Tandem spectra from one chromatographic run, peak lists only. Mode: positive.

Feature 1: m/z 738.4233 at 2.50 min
100.110; 1.2 | 101.109; 1.5 | 102.093; 3.7 | 102.130; 16.8 | 337.029; 1.5 | 469.116; 1.1 | 525.179; 4.0 | 581.247; 13.0 | 637.303; 31.4 | 659.262; 1.0 | 659.317; 1.6 | 738.417; 100.0.

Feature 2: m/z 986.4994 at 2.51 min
525.177; 2.8 | 581.239; 14.0 | 581.264; 3.2 | 637.307; 100.0 | 638.317; 2.9 | 654.330; 22.5 | 660.294; 5.3 | 675.263; 5.7 | 676.271; 2.1 | 682.362; 97.0 | 683.372; 2.9 | 986.493; 44.9.

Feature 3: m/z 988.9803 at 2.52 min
581.241; 7.9 | 582.249; 7.3 | 583.268; 7.0 | 637.300; 19.8 | 638.318; 3.7 | 639.302; 10.7 | 640.315; 10.7 | 640.333; 9.2 | 655.349; 2.8 | 659.243; 2.8 | 659.293; 100.0 | 660.283; 3.0 | 682.319; 6.2 | 682.361; 93.7 | 682.415; 2.8 | 683.360; 14.2 | 684.368; 9.5 | 958.534; 4.5 | 988.989; 52.5.

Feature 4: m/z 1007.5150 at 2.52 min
88.115; 2.6 | 371.226; 2.2 | 581.237; 16.5 | 637.304; 100.0 | 654.336; 14.8 | 659.277; 2.9 | 682.357; 11.0 | 695.353; 14.8 | 696.358; 6.7 | 717.257; 3.0 | 724.407; 86.5 | 947.499; 5.5 | 947.527; 4.3 | 1007.509; 25.7.

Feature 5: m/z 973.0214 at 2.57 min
525.181; 3.9 | 581.244; 20.2 | 582.248; 7.4 | 637.307; 100.0 | 638.312; 46.1 | 654.334; 24.5 | 655.337; 11.6.

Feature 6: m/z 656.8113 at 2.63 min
525.181; 3.0 | 526.185; 3.7 | 527.185; 6.8 | 581.242; 10.8 | 582.244; 9.1 | 583.249; 34.4 | 637.305; 31.0 | 638.313; 2.8 | 639.312; 100.0 | 640.312; 2.4 | 654.336; 3.3 | 656.808; 7.3.

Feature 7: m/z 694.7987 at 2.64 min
59.063; 2.6 | 525.175; 3.2 | 579.535; 100.0 | 579.602; 3.2 | 581.248; 6.4 | 637.300; 7.7 | 656.270; 4.3 | 677.495; 2.2 | 686.291; 4.9 | 694.802; 13.7.

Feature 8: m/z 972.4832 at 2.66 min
525.180; 2.2 | 581.243; 15.4 | 637.306; 100.0 | 638.308; 2.7 | 654.331; 23.0 | 972.481; 22.8.

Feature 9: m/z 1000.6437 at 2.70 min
151.096; 33.3 | 347.312; 45.9 | 364.213; 15.4 | 364.342; 100.0 | 554.265; 2.1 | 581.242; 16.2 | 637.300; 18.7 | 661.301; 4.6 | 682.364; 14.0 | 983.658; 14.0 | 1000.639; 49.6.

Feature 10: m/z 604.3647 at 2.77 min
74.098; 17.4 | 119.085; 5.4 | 309.274; 4.5 | 531.270; 8.1 | 604.361; 100.0.

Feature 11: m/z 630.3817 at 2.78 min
100.114; 15.1 | 119.085; 11.6 | 133.063; 1.3 | 135.076; 1.7 | 237.166; 1.9 | 263.122; 5.0 | 307.115; 3.5 | 397.206; 5.6 | 411.169; 3.5 | 510.186; 1.4 | 531.273; 57.4 | 630.383; 100.0.

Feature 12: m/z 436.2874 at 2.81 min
137.063; 35.4 | 149.022; 13.3 | 177.090; 6.7 | 251.050; 79.8 | 307.111; 100.0 | 332.030; 27.5 | 335.223; 18.4 | 363.172; 67.1 | 391.272; 19.9 | 401.334; 40.3 | 401.351; 10.1 | 419.258; 89.4.

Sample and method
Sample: run type: pooled QC; method: positive ion mode
Data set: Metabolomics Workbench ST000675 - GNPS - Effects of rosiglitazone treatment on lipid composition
